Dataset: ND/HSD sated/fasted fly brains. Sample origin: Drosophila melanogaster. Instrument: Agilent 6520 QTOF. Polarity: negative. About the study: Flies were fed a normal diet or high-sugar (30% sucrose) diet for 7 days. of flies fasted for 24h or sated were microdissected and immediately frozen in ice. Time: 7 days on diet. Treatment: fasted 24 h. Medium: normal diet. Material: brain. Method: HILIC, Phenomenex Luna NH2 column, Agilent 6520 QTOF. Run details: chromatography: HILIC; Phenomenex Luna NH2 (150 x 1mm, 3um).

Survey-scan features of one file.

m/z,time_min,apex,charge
293.889,36.23,8.5e2,-
177.040,36.30,8.8e2,-
370.868,36.32,9.3e2,-
312.906,36.33,1.3e3,-
176.931,36.33,7.1e2,-
176.982,36.33,7.1e2,-
121.029,36.35,9.4e2,-
274.879,36.35,8.9e2,-
370.864,36.38,7.9e2,-
129.092,36.38,7.3e2,-
1031.982,36.40,8.7e2,-
138.938,36.40,7.2e2,-
112.984,36.43,7.0e2,-
199.169,36.45,7.6e2,-
247.046,36.47,1.4e3,-
330.922,36.63,7.8e2,-
233.046,36.65,1.2e3,-
260.919,36.65,6.7e2,-
500.838,36.65,6.7e2,-
150.936,36.67,9.2e2,-
152.934,36.67,6.8e2,-
214.910,36.68,6.9e2,-
605.999,36.68,6.8e2,-
257.924,36.72,1.0e3,-
120.037,36.73,1.4e3,-
1031.975,36.77,8.5e2,1
227.200,36.80,6.7e2,-
274.878,36.83,9.3e2,-
313.908,36.87,7.1e2,-
293.888,36.87,6.8e2,-
314.900,36.90,7.5e2,-
261.062,36.92,6.7e2,-
